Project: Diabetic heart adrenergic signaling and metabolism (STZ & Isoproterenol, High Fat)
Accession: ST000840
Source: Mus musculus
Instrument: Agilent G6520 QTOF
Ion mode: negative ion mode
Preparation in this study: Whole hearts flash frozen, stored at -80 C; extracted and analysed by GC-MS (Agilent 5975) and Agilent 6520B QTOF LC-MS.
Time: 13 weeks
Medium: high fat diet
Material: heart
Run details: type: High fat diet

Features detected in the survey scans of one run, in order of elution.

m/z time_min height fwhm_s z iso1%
116.921 22.73 8.6e2 14 - -
156.937 22.80 1.1e3 23 - -
352.843 22.81 9.7e2 66 - -
311.890 22.81 9.0e2 37 - -
174.944 22.83 1.9e3 67 - -
433.273 22.85 9.7e2 15 - -
366.875 22.85 8.2e2 13 - -
260.904 22.86 9.9e2 36 - -
338.878 22.86 9.0e2 36 - -
116.951 22.88 1.4e3 18 - -
293.877 22.88 1.1e3 12 - -
366.870 22.91 9.5e2 66 - -
196.893 22.96 1.7e3 125 - -
330.896 22.96 8.3e2 16 - -
294.875 22.98 8.6e2 7 - -
273.868 23.01 8.8e2 47 - -
116.952 23.03 1.8e3 11 - -
314.889 23.03 9.7e2 40 - -
350.843 23.03 9.4e2 51 - -
397.846 23.03 8.4e2 35 - -
287.898 23.05 1.4e3 116 - -
480.867 23.08 9.6e2 9 - -
407.260 23.08 8.9e2 52 - -
168.971 23.10 3.8e3 10 - -
324.920 23.10 3.5e3 9 - -
150.962 23.10 1.6e3 9 - -
433.276 23.10 9.2e2 69 - -
234.908 23.11 3.7e3 41 - -
78.953 23.11 2.3e3 11 - -
156.931 23.13 2.0e3 6 - -
402.893 23.13 1.7e3 10 - -
246.946 23.13 1.3e3 8 - -
228.934 23.13 1.3e3 7 - -
176.034 23.13 8.5e2 26 - -
395.850 23.16 8.6e2 28 - -
156.935 23.20 1.5e3 8 - -
713.141 23.21 1.1e3 10 - -
293.876 23.21 1.0e3 21 - -
332.844 23.21 8.7e2 62 - -
288.895 23.23 3.5e3 81 - -
356.064 23.23 1.2e3 10 - -
407.265 23.23 9.7e2 10 - -
535.062 23.26 1.0e3 41 - -
294.873 23.28 9.6e2 25 - -
293.874 23.28 9.3e2 10 - -
311.895 23.30 8.5e2 13 - -
370.852 23.31 8.8e2 73 - -
330.902 23.34 9.3e2 20 - -
350.846 23.36 9.8e2 7 - -
194.895 23.39 2.6e3 8 - -
194.924 23.39 2.0e3 8 - -
283.249 23.39 1.2e3 210 - -
418.093 23.41 3.2e3 10 1 27
338.880 23.43 1.3e3 228 - -
138.931 23.43 1.2e3 92 - -
364.872 23.44 1.8e3 77 - -
310.886 23.48 2.3e3 261 - -
330.895 23.48 8.9e2 19 - -
268.888 23.49 8.3e2 45 - -
398.843 23.53 8.3e2 40 - -
194.900 23.54 2.5e3 6 - -
210.919 23.59 2.1e3 120 - -
214.902 23.61 2.0e3 84 - -
259.907 23.63 1.4e3 83 - -
116.952 23.64 1.5e3 21 - -
138.931 23.73 1.0e3 23 - -
230.903 23.73 8.6e2 92 - -
257.909 23.76 1.6e3 12 - -
311.891 23.76 1.1e3 48 - -
176.035 23.78 8.2e2 35 - -
368.990 23.84 8.4e2 13 - -
194.899 23.89 3.2e3 24 - -
158.918 23.89 1.3e3 12 - -
259.906 23.89 1.2e3 10 - -
368.983 23.89 9.6e2 15 - -
306.061 23.91 4.3e3 76 - -
463.957 23.91 2.9e3 12 1 16
346.041 23.91 1.9e3 13 - -
525.960 23.91 1.1e3 12 - -
350.844 23.91 1.1e3 66 - -
343.979 23.91 8.4e2 17 - -
503.979 23.93 3.0e3 11 1 19
581.950 23.93 1.7e3 9 1 21
407.994 23.93 1.4e3 13 - -
469.963 23.93 1.3e3 12 - -
412.805 23.93 1.1e3 16 - -
395.852 23.93 1.0e3 40 - -
529.971 23.93 9.8e2 7 - -
505.945 23.93 9.1e2 12 - -
262.991 23.94 4.1e3 23 1 18
534.789 23.94 1.3e3 25 - -
485.954 23.94 1.3e3 11 - -
483.959 23.94 9.0e2 13 - -
396.846 23.96 3.5e3 202 1 36
456.811 23.96 9.5e2 23 - -
307.063 23.96 9.5e2 26 - -
294.874 23.96 9.4e2 41 - -
1040.001 23.96 8.7e2 231 - -
273.870 23.96 8.6e2 63 - -
474.823 23.97 2.0e3 29 1 40
